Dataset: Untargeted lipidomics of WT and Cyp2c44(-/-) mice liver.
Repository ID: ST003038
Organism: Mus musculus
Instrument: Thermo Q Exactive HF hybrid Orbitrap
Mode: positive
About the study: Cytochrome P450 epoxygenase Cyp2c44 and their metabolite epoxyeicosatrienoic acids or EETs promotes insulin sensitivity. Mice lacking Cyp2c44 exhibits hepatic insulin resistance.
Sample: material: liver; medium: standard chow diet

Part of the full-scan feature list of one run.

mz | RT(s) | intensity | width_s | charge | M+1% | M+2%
700.6251 | 566 | 2.9e6 | 4 | 1 | 46 | -
1438.9720 | 566 | 2.4e6 | 5 | 1 | 87 | -
869.7262 | 566 | 1.6e6 | 6 | 1 | 63 | -
683.5984 | 566 | 1.1e6 | 4 | - | - | -
924.7724 | 566 | 1.1e6 | 6 | - | - | -
654.6038 | 567 | 7.6e6 | 5 | 1 | 41 | 13
932.7919 | 567 | 5.6e6 | 7 | 1 | 61 | -
804.6846 | 567 | 3.1e6 | 4 | 1 | 58 | 22
1488.9883 | 567 | 2.6e6 | 5 | 1 | 90 | -
1023.8106 | 567 | 1.7e6 | 4 | 1 | 55 | -
1049.8287 | 567 | 1.3e6 | 3 | 1 | 64 | -
597.4894 | 567 | 1.1e6 | 3 | - | - | -
383.3305 | 567 | 1.0e6 | 6 | - | - | -
676.6254 | 567 | 1.0e6 | 6 | - | - | -
1054.2983 | 568 | 4.9e6 | 3 | 1 | 102 | 101
738.6203 | 568 | 3.5e6 | 3 | 1 | 65 | -
964.7394 | 568 | 3.0e6 | 6 | 1 | 76 | -
862.6946 | 568 | 2.3e6 | 5 | 1 | 53 | -
448.3497 | 568 | 1.8e6 | 37 | - | - | -
778.8027 | 568 | 1.7e6 | 4 | 1 | 59 | -
881.7608 | 568 | 1.5e6 | 6 | 1 | 46 | -
1284.2481 | 568 | 1.2e6 | 3 | 1 | 81 | 85
647.5055 | 568 | 1.2e6 | 4 | - | - | -
938.7246 | 568 | 1.2e6 | 6 | 1 | 53 | -
952.7592 | 568 | 1.1e6 | 3 | 1 | 67 | -
628.5871 | 568 | 1.1e6 | 3 | - | - | -
876.8785 | 568 | 1.1e6 | 6 | 1 | 62 | -
836.6804 | 568 | 9.5e5 | 7 | - | - | -
651.6484 | 569 | 9.7e6 | 3 | 1 | 24 | -
916.7976 | 569 | 9.0e6 | 5 | 1 | 60 | -
936.7674 | 569 | 9.0e6 | 7 | 1 | 61 | -
938.7808 | 569 | 8.8e6 | 6 | 1 | 58 | -
872.7105 | 569 | 6.8e6 | 4 | 1 | 56 | 11
914.7249 | 569 | 6.0e6 | 5 | 1 | 59 | -
962.7805 | 569 | 4.6e6 | 8 | 1 | 69 | -
202.2162 | 569 | 4.0e6 | 8 | - | - | -
964.7937 | 569 | 3.8e6 | 7 | 1 | 65 | -
1258.2334 | 569 | 3.4e6 | 4 | 1 | 101 | 54
864.7661 | 569 | 3.4e6 | 5 | 1 | 56 | -
1016.7706 | 569 | 3.2e6 | 7 | 1 | 67 | -
813.6871 | 569 | 3.0e6 | 3 | - | - | -
860.7380 | 569 | 2.6e6 | 5 | 1 | 64 | -
764.5251 | 569 | 2.0e6 | 7 | - | - | -
955.7795 | 569 | 2.0e6 | 8 | - | - | -
834.7191 | 569 | 1.9e6 | 5 | 1 | 53 | -
958.8057 | 569 | 1.8e6 | 7 | 1 | 67 | -
808.7032 | 569 | 1.7e6 | 3 | 1 | 46 | -
1129.8386 | 569 | 1.6e6 | 4 | 1 | 59 | -
644.6355 | 569 | 1.5e6 | 4 | - | - | -
911.7577 | 569 | 1.3e6 | 8 | - | - | -
982.8061 | 569 | 1.1e6 | 9 | 1 | 67 | -
744.6525 | 569 | 1.1e6 | 5 | - | - | -
283.2055 | 569 | 9.9e5 | 7 | - | - | -
668.6555 | 570 | 8.9e6 | 3 | 1 | 49 | -
912.7669 | 570 | 6.1e6 | 8 | 1 | 68 | -
846.6954 | 570 | 5.7e6 | 4 | 1 | 52 | -
748.7924 | 570 | 5.1e6 | 3 | 1 | 52 | -
429.3723 | 570 | 5.0e6 | 7 | 1 | 34 | -
888.7104 | 570 | 3.5e6 | 4 | 1 | 60 | -
855.7448 | 570 | 2.5e6 | 4 | 1 | 49 | -
626.6370 | 570 | 1.8e6 | 2 | - | - | -
722.6292 | 570 | 1.4e6 | 3 | - | - | -
951.7999 | 570 | 1.4e6 | 8 | 1 | 64 | -
786.6642 | 570 | 1.3e6 | 5 | - | - | -
1452.9865 | 570 | 1.3e6 | 5 | 1 | 82 | -
902.7258 | 570 | 1.2e6 | 2 | - | - | -
702.6409 | 570 | 1.2e6 | 3 | - | - | -
760.6447 | 570 | 1.1e6 | 7 | 1 | 58 | -
557.4559 | 570 | 1.1e6 | 8 | 1 | 45 | -
445.3672 | 570 | 1.1e6 | 6 | - | - | -
698.6102 | 570 | 1.1e6 | 3 | - | - | -
898.7258 | 570 | 1.0e6 | 4 | 1 | 57 | -
1025.8234 | 570 | 9.3e5 | 5 | - | - | -
1042.7815 | 570 | 5.5e6 | 6 | 1 | 73 | -
1414.9721 | 570 | 3.9e6 | 3 | - | - | -
573.4876 | 570 | 2.6e6 | 3 | 1 | 37 | -
369.3513 | 570 | 2.5e6 | 11 | 1 | 32 | -
633.5821 | 570 | 2.3e6 | 4 | 1 | 43 | -
659.5956 | 570 | 2.0e6 | 4 | - | - | -
1423.9615 | 570 | 2.0e6 | 2 | 1 | 77 | -
339.2892 | 570 | 2.0e6 | 6 | - | - | -
573.4516 | 570 | 1.4e6 | 4 | - | - | -
395.3515 | 570 | 1.3e6 | 3 | - | - | -
642.6040 | 571 | 8.8e6 | 4 | 1 | 44 | -
678.6403 | 571 | 3.4e6 | 3 | - | - | -
1449.9761 | 572 | 5.0e6 | 5 | 1 | 78 | -
843.7326 | 572 | 4.9e6 | 6 | 1 | 53 | 15
626.6090 | 572 | 2.7e6 | 5 | 1 | 39 | -
609.5825 | 572 | 1.5e6 | 4 | - | - | -
1129.3182 | 572 | 1.1e6 | 4 | 1 | 84 | 57
369.3365 | 572 | 1.0e6 | 4 | - | - | -
268.1283 | 573 | 7.9e6 | 5 | - | - | -
227.1792 | 573 | 5.4e6 | 5 | 1 | 18 | -
270.3314 | 573 | 5.4e6 | 4 | - | - | -
270.3231 | 573 | 4.5e6 | 5 | - | - | -
268.1361 | 573 | 4.2e6 | 6 | - | - | -
793.6881 | 573 | 3.1e6 | 5 | 1 | 54 | -
214.1717 | 573 | 2.7e6 | 4 | - | - | -
241.1946 | 573 | 1.4e6 | 4 | - | - | -
200.1511 | 573 | 1.3e6 | 4 | - | - | -
652.6251 | 574 | 2.7e6 | 5 | 1 | 37 | -
203.4109 | 574 | 1.9e6 | 4 | - | - | -
736.6465 | 574 | 1.8e6 | 5 | 1 | 42 | -
367.3361 | 574 | 1.4e6 | 5 | - | - | -
467.3153 | 574 | 1.1e6 | 4 | - | - | -
842.6678 | 574 | 1.0e6 | 4 | - | - | -
864.7099 | 575 | 8.4e6 | 5 | 1 | 53 | -
300.9882 | 575 | 2.9e6 | 4 | - | - | -
1518.0204 | 575 | 1.5e6 | 4 | 1 | 135 | -
894.8041 | 575 | 1.3e6 | 8 | - | - | -
676.6618 | 575 | 1.1e6 | 6 | - | - | -
1018.7859 | 576 | 5.4e6 | 5 | 1 | 69 | -
980.7702 | 576 | 5.0e6 | 5 | 1 | 82 | -
918.8110 | 576 | 3.5e6 | 6 | 1 | 63 | 19
838.6943 | 576 | 3.4e6 | 5 | 1 | 57 | -
1202.3340 | 576 | 3.1e6 | 3 | 1 | 107 | 106
762.6617 | 576 | 2.8e6 | 6 | 1 | 52 | -
663.5731 | 576 | 2.6e6 | 4 | - | - | -
682.6367 | 576 | 2.5e6 | 6 | 1 | 50 | -
789.6806 | 576 | 1.7e6 | 9 | - | - | -
858.7217 | 576 | 1.2e6 | 3 | - | - | -
708.6505 | 576 | 1.2e6 | 5 | 1 | 50 | -
820.8494 | 576 | 1.2e6 | 4 | - | - | -
866.7787 | 576 | 1.2e6 | 5 | - | - | -
235.6844 | 576 | 9.9e5 | 4 | - | - | -
540.4478 | 576 | 9.9e5 | 4 | - | - | -
944.8182 | 576 | 9.4e5 | 5 | 1 | 42 | -
862.7520 | 577 | 3.5e6 | 7 | 1 | 62 | -
836.7357 | 577 | 1.7e6 | 5 | 1 | 63 | -
383.3306 | 577 | 1.1e6 | 5 | - | - | -
928.7410 | 577 | 1.0e6 | 6 | 1 | 68 | -
601.5190 | 578 | 9.0e6 | 5 | 1 | 41 | -
914.7820 | 578 | 6.5e6 | 9 | 1 | 65 | -
1451.9914 | 578 | 5.1e6 | 5 | 1 | 93 | 53
1416.9872 | 578 | 2.4e6 | 5 | 1 | 89 | -
1044.8003 | 578 | 2.2e6 | 5 | 1 | 69 | -
874.7271 | 578 | 2.0e6 | 4 | - | - | -
967.8159 | 578 | 1.6e6 | 10 | - | - | -
627.5363 | 578 | 1.2e6 | 5 | - | - | -
1425.9751 | 578 | 1.1e6 | 5 | 1 | 69 | -
960.7657 | 578 | 9.7e5 | 6 | - | - | -
722.6665 | 579 | 7.9e6 | 5 | 1 | 47 | -
814.6941 | 579 | 4.0e6 | 5 | - | - | -
646.6503 | 579 | 3.4e6 | 5 | 1 | 44 | -
878.7259 | 579 | 3.0e6 | 6 | 1 | 66 | -
941.7992 | 579 | 2.7e6 | 10 | - | - | -
790.8397 | 579 | 1.8e6 | 6 | 1 | 64 | 20
852.7062 | 579 | 1.2e6 | 8 | - | - | -
730.6144 | 579 | 1.2e6 | 4 | - | - | -
851.6933 | 579 | 1.2e6 | 4 | - | - | -
930.7555 | 580 | 6.3e6 | 5 | 1 | 65 | -
904.7415 | 580 | 5.0e6 | 6 | 1 | 62 | -
954.7548 | 580 | 4.5e6 | 5 | 1 | 77 | -
203.1792 | 580 | 2.0e6 | 5 | - | - | -
680.6556 | 580 | 1.9e6 | 4 | - | - | -
934.7505 | 580 | 1.4e6 | 7 | - | - | -
610.6144 | 581 | 4.1e6 | 5 | 1 | 49 | -
910.7516 | 581 | 2.7e6 | 6 | 1 | 65 | -
654.6396 | 581 | 2.6e6 | 4 | 1 | 38 | -
1046.8144 | 581 | 1.3e6 | 6 | 1 | 62 | -
828.7098 | 581 | 1.3e6 | 9 | - | - | -
884.7374 | 581 | 1.2e6 | 7 | - | - | -
802.6920 | 581 | 1.2e6 | 10 | - | - | -
834.6014 | 581 | 1.2e6 | 7 | 1 | 60 | -
1521.0493 | 581 | 1.0e6 | 6 | 1 | 77 | -
776.6786 | 581 | 9.4e5 | 7 | - | - | -
764.6768 | 581 | 7.3e6 | 5 | 1 | 61 | 24
1278.3487 | 581 | 4.1e6 | 4 | - | - | -
864.7675 | 581 | 3.5e6 | 9 | 1 | 64 | -
834.7197 | 581 | 3.4e6 | 5 | 1 | 73 | -
942.8052 | 581 | 3.1e6 | 11 | 1 | 53 | -
764.5237 | 581 | 2.4e6 | 5 | 1 | 49 | -
300.9861 | 581 | 2.3e6 | 6 | - | - | -
430.3754 | 581 | 2.3e6 | 22 | - | - | -
738.6608 | 581 | 2.1e6 | 4 | - | - | -
539.4453 | 581 | 1.8e6 | 19 | - | - | -
1457.0199 | 581 | 1.7e6 | 4 | - | - | -
1483.0380 | 581 | 1.3e6 | 4 | - | - | -
888.9136 | 581 | 1.3e6 | 5 | 1 | 69 | -
919.9281 | 581 | 1.3e6 | 5 | - | - | -
223.1808 | 581 | 1.2e6 | 5 | - | - | -
497.4707 | 581 | 1.2e6 | 4 | - | - | -
711.6297 | 581 | 1.1e6 | 4 | - | - | -
982.7840 | 582 | 5.1e6 | 7 | 1 | 72 | -
236.1881 | 582 | 4.3e6 | 5 | - | - | -
860.7376 | 582 | 3.4e6 | 5 | 1 | 67 | -
229.6845 | 582 | 3.4e6 | 6 | - | - | -
854.7261 | 582 | 3.2e6 | 9 | - | - | -
236.1958 | 582 | 3.0e6 | 5 | - | - | -
236.4389 | 582 | 2.9e6 | 5 | - | - | -
902.9312 | 582 | 2.5e6 | 4 | 1 | 61 | -
229.6919 | 582 | 2.5e6 | 6 | - | - | -
636.6658 | 582 | 2.3e6 | 4 | - | - | -
229.9353 | 582 | 2.2e6 | 6 | - | - | -
236.4467 | 582 | 2.1e6 | 5 | - | - | -
229.9427 | 582 | 1.5e6 | 6 | - | - | -
685.6155 | 582 | 9.6e5 | 4 | - | - | -
223.1877 | 582 | 9.5e5 | 5 | - | - | -
956.7694 | 583 | 6.2e6 | 8 | 1 | 58 | -
553.4962 | 583 | 2.9e6 | 5 | - | - | -
213.1635 | 583 | 2.6e6 | 5 | - | - | -
678.6766 | 583 | 1.4e6 | 6 | - | - | -
242.1881 | 583 | 1.4e6 | 8 | - | - | -
242.4390 | 583 | 1.0e6 | 7 | - | - | -
872.7478 | 583 | 1.0e6 | 4 | - | - | -
242.1959 | 583 | 9.4e5 | 4 | - | - | -
1497.0443 | 584 | 6.7e6 | 11 | 1 | 96 | 45
886.7522 | 584 | 5.9e6 | 7 | 1 | 63 | -
1351.3689 | 584 | 3.5e6 | 4 | 1 | 104 | 92
201.1633 | 584 | 1.8e6 | 8 | - | - | -
1455.0112 | 584 | 1.7e6 | 6 | - | - | -
1445.0184 | 585 | 8.5e6 | 5 | 1 | 77 | 37
1419.0000 | 585 | 2.1e6 | 5 | 1 | 86 | -
855.7274 | 585 | 1.8e6 | 13 | - | - | -
958.7846 | 586 | 7.8e6 | 5 | 1 | 62 | -
429.3721 | 586 | 6.8e6 | 17 | - | - | -
918.8091 | 586 | 6.1e6 | 4 | - | - | -
285.2211 | 586 | 5.9e6 | 6 | 1 | 18 | -
912.7668 | 586 | 4.4e6 | 8 | 1 | 68 | -
267.2106 | 586 | 4.3e6 | 6 | 1 | 21 | 64
936.7636 | 586 | 4.3e6 | 4 | 1 | 65 | -
832.8870 | 586 | 3.9e6 | 4 | 1 | 62 | -
804.7088 | 586 | 2.8e6 | 6 | 1 | 53 | -
984.7992 | 586 | 2.4e6 | 8 | 1 | 74 | -
803.6913 | 586 | 2.2e6 | 7 | - | - | -
778.6922 | 586 | 1.7e6 | 5 | 1 | 46 | -
242.6917 | 586 | 1.5e6 | 5 | - | - | -
445.3669 | 586 | 1.4e6 | 21 | - | - | -
242.9430 | 586 | 1.1e6 | 4 | - | - | -
378.2118 | 586 | 1.1e6 | 18 | - | - | -
217.1809 | 586 | 9.5e5 | 7 | - | - | -
1426.3856 | 587 | 4.0e6 | 3 | - | - | -
203.1792 | 587 | 3.4e6 | 4 | - | - | -
369.3511 | 587 | 1.7e6 | 4 | - | - | -
802.7649 | 587 | 1.0e6 | 6 | - | - | -
303.2317 | 588 | 3.6e6 | 12 | 1 | 32 | -
862.7536 | 588 | 3.2e6 | 6 | 1 | 62 | -
223.6846 | 588 | 3.2e6 | 8 | - | - | -
223.6916 | 588 | 2.3e6 | 9 | - | - | -
223.9355 | 588 | 2.0e6 | 7 | - | - | -
944.9733 | 588 | 1.7e6 | 4 | - | - | -
930.9627 | 588 | 1.5e6 | 7 | - | - | -
223.9425 | 588 | 1.5e6 | 7 | - | - | -
888.1622 | 588 | 1.1e6 | 5 | - | - | -
930.8243 | 588 | 1.1e6 | 7 | - | - | -
776.7513 | 588 | 1.1e6 | 6 | - | - | -
569.4930 | 588 | 1.0e6 | 16 | 1 | 46 | -
236.6919 | 589 | 3.4e6 | 5 | - | - | -
217.6848 | 589 | 2.9e6 | 7 | - | - | -
236.9429 | 589 | 2.4e6 | 5 | - | - | -
236.6997 | 589 | 2.3e6 | 5 | - | - | -
217.6916 | 589 | 2.0e6 | 7 | - | - | -
236.9504 | 589 | 1.7e6 | 5 | - | - | -
939.6080 | 589 | 1.6e6 | 7 | - | - | -
946.2462 | 589 | 1.2e6 | 3 | - | - | -
211.1809 | 589 | 1.1e6 | 5 | - | - | -
927.7351 | 590 | 2.9e6 | 7 | 1 | 68 | -
913.8878 | 590 | 2.9e6 | 9 | 1 | 67 | -
752.6329 | 590 | 2.9e6 | 4 | - | - | -
1448.0330 | 590 | 1.7e6 | 6 | 1 | 42 | -
300.9964 | 590 | 1.0e6 | 9 | - | - | -
230.1885 | 591 | 8.6e6 | 5 | - | - | -
230.1958 | 591 | 6.0e6 | 5 | - | - | -
230.4392 | 591 | 5.6e6 | 5 | - | - | -
230.4465 | 591 | 3.8e6 | 5 | - | - | -
870.8561 | 591 | 2.7e6 | 7 | 1 | 65 | -
1500.4058 | 591 | 2.1e6 | 4 | 1 | 77 | -
217.9356 | 591 | 1.7e6 | 8 | - | - | -
1499.4038 | 591 | 1.4e6 | 4 | - | - | -
217.9423 | 591 | 1.2e6 | 8 | - | - | -
920.2352 | 591 | 1.2e6 | 7 | - | - | -
1421.0160 | 591 | 1.2e6 | 7 | - | - | -
889.7731 | 592 | 2.4e6 | 7 | - | - | -
870.6769 | 592 | 2.3e6 | 6 | - | - | -
638.6441 | 592 | 1.8e6 | 5 | - | - | -
1049.8945 | 592 | 1.3e6 | 5 | - | - | -
804.7827 | 592 | 1.1e6 | 5 | 1 | 46 | -
1025.8365 | 593 | 2.9e6 | 6 | - | - | -
915.8351 | 593 | 2.0e6 | 8 | - | - | -
922.2571 | 593 | 1.4e6 | 10 | - | - | -
768.5537 | 593 | 9.8e5 | 21 | - | - | -
960.8006 | 594 | 6.8e6 | 5 | 1 | 70 | -
230.6920 | 594 | 5.7e6 | 10 | - | - | -
806.7246 | 594 | 4.0e6 | 5 | - | - | -
224.1883 | 594 | 3.9e6 | 9 | - | - | -
230.6994 | 594 | 3.9e6 | 10 | - | - | -
230.9430 | 594 | 3.8e6 | 9 | - | - | -
224.1954 | 594 | 2.7e6 | 9 | - | - | -
230.9503 | 594 | 2.5e6 | 9 | - | - | -
224.4393 | 594 | 2.5e6 | 9 | - | - | -
224.4464 | 594 | 1.9e6 | 10 | - | - | -
237.1956 | 594 | 1.8e6 | 7 | - | - | -
915.8945 | 594 | 1.8e6 | 7 | - | - | -
897.2578 | 594 | 1.5e6 | 7 | 1 | 60 | -
237.4467 | 594 | 1.3e6 | 7 | - | - | -
237.2031 | 594 | 1.2e6 | 9 | - | - | -
916.8824 | 594 | 1.1e6 | 6 | - | - | -
958.8578 | 595 | 6.5e6 | 4 | 1 | 74 | -
779.6931 | 595 | 2.4e6 | 4 | 1 | 63 | -
813.6868 | 595 | 1.5e6 | 23 | - | - | -
1027.8490 | 595 | 1.3e6 | 6 | - | - | -
224.6921 | 596 | 4.4e6 | 8 | - | - | -
224.6992 | 596 | 2.7e6 | 8 | - | - | -
224.9430 | 596 | 2.6e6 | 9 | - | - | -
899.6858 | 596 | 2.4e6 | 7 | - | - | -
899.8948 | 596 | 2.2e6 | 7 | - | - | -
211.6847 | 596 | 2.2e6 | 5 | - | - | -
224.9502 | 596 | 1.8e6 | 7 | - | - | -
892.1039 | 596 | 1.1e6 | 6 | - | - | -
218.1954 | 597 | 5.6e6 | 6 | - | - | -
218.4463 | 597 | 3.3e6 | 6 | - | - | -
867.4184 | 597 | 2.2e6 | 5 | - | - | -
1077.9310 | 597 | 2.2e6 | 5 | 1 | 81 | -
211.6912 | 597 | 1.5e6 | 5 | - | - | -
211.9356 | 597 | 1.2e6 | 5 | - | - | -
218.1887 | 598 | 8.0e6 | 6 | - | - | -
218.4394 | 598 | 4.6e6 | 6 | - | - | -
1051.9147 | 598 | 4.4e6 | 5 | 1 | 90 | 34
794.7258 | 598 | 3.6e6 | 6 | 1 | 48 | -
873.6969 | 598 | 3.4e6 | 4 | - | - | -
873.2896 | 598 | 1.8e6 | 6 | - | - | -
855.7484 | 598 | 1.7e6 | 5 | - | - | -
823.7482 | 598 | 1.4e6 | 6 | - | - | -
1025.8983 | 599 | 5.5e6 | 5 | 1 | 62 | 28
300.9934 | 599 | 2.0e6 | 8 | - | - | -
231.1957 | 600 | 5.2e6 | 5 | - | - | -
231.2032 | 600 | 3.3e6 | 5 | - | - | -
946.8595 | 600 | 2.1e6 | 4 | - | - | -
207.1739 | 600 | 2.0e6 | 4 | - | - | -
962.8159 | 601 | 6.6e6 | 5 | 1 | 70 | -
1002.8473 | 601 | 5.3e6 | 5 | 1 | 72 | -
808.7406 | 601 | 4.2e6 | 4 | - | - | -
884.8443 | 601 | 4.1e6 | 4 | 1 | 65 | -
858.8291 | 601 | 3.5e6 | 4 | - | - | -
231.4468 | 601 | 3.2e6 | 5 | - | - | -
231.4541 | 601 | 1.9e6 | 5 | - | - | -
1065.9277 | 601 | 1.4e6 | 4 | - | - | -
899.2731 | 601 | 1.4e6 | 8 | - | - | -
237.6997 | 601 | 1.2e6 | 5 | - | - | -
354.2849 | 601 | 1.0e6 | 23 | - | - | -
960.8738 | 602 | 4.3e6 | 4 | - | - | -
225.2032 | 602 | 3.5e6 | 5 | - | - | -
1039.9151 | 602 | 2.6e6 | 4 | 1 | 60 | -
225.1961 | 603 | 5.0e6 | 5 | - | - | -
225.4470 | 603 | 3.0e6 | 5 | - | - | -
601.5179 | 603 | 2.8e6 | 7 | 1 | 47 | -
225.4540 | 603 | 2.2e6 | 6 | - | - | -
218.9434 | 604 | 6.9e6 | 6 | - | - | -
1079.9422 | 604 | 3.8e6 | 5 | 1 | 70 | -
875.6291 | 604 | 2.0e6 | 6 | - | - | -
218.6994 | 605 | 7.4e6 | 6 | - | - | -
218.9502 | 605 | 4.6e6 | 6 | - | - | -
575.5026 | 605 | 3.1e6 | 7 | 1 | 44 | -
874.2925 | 605 | 2.4e6 | 6 | 3 | 145 | -
857.7600 | 605 | 1.7e6 | 6 | - | - | -
1053.9311 | 606 | 6.0e6 | 5 | 1 | 76 | -
829.7994 | 606 | 3.5e6 | 6 | 1 | 48 | -
212.1887 | 606 | 2.6e6 | 6 | - | - | -
212.1952 | 606 | 1.8e6 | 5 | - | - | -
874.9743 | 606 | 1.7e6 | 5 | - | - | -
212.4396 | 606 | 1.6e6 | 6 | - | - | -
212.4460 | 606 | 1.1e6 | 5 | - | - | -
912.8754 | 607 | 5.7e6 | 5 | 1 | 52 | -
369.3511 | 607 | 3.0e6 | 4 | - | - | -
231.7000 | 607 | 1.7e6 | 4 | - | - | -
300.9852 | 607 | 1.3e6 | 16 | - | - | -
231.7073 | 607 | 1.2e6 | 4 | - | - | -
1004.8653 | 608 | 7.1e6 | 4 | 1 | 68 | -
940.8302 | 608 | 7.0e6 | 4 | 1 | 75 | -
964.8305 | 608 | 3.4e6 | 4 | 1 | 60 | -
966.8495 | 608 | 3.0e6 | 4 | 1 | 53 | -
524.4534 | 608 | 1.9e6 | 6 | - | - | -
231.9510 | 608 | 1.3e6 | 4 | - | - | -
906.8291 | 609 | 5.8e6 | 5 | - | - | -
225.7000 | 609 | 5.5e6 | 6 | - | - | -
225.9508 | 609 | 3.5e6 | 5 | - | - | -
225.7071 | 609 | 3.5e6 | 6 | - | - | -
1067.9417 | 609 | 2.6e6 | 5 | 1 | 75 | -
225.9580 | 609 | 2.3e6 | 4 | - | - | -
778.7623 | 609 | 2.0e6 | 4 | 1 | 53 | -
876.2978 | 609 | 1.8e6 | 11 | 3 | 113 | -
232.2034 | 609 | 1.5e6 | 4 | - | - | -
232.4546 | 609 | 9.6e5 | 3 | - | - | -
232.2106 | 609 | 9.4e5 | 5 | - | - | -
903.9042 | 610 | 2.0e6 | 4 | - | - | -
219.1964 | 611 | 9.3e6 | 6 | - | - | -
219.2033 | 611 | 7.1e6 | 6 | - | - | -
219.4471 | 611 | 5.8e6 | 6 | - | - | -
603.5336 | 611 | 5.0e6 | 7 | 1 | 50 | -
219.4541 | 611 | 4.2e6 | 6 | - | - | -
870.3666 | 611 | 1.9e6 | 7 | - | - | -
1549.3786 | 611 | 1.5e6 | 4 | 1 | 114 | 75
1053.8013 | 611 | 1.1e6 | 5 | - | - | -
577.5178 | 612 | 7.9e6 | 7 | 1 | 42 | 8
1081.9635 | 612 | 2.9e6 | 5 | 1 | 61 | 25
875.8617 | 612 | 1.2e6 | 4 | - | - | -
776.7536 | 612 | 1.2e6 | 4 | - | - | -
212.6926 | 613 | 2.6e6 | 5 | - | - | -
212.6991 | 613 | 2.1e6 | 5 | - | - | -
750.7381 | 613 | 1.6e6 | 4 | - | - | -
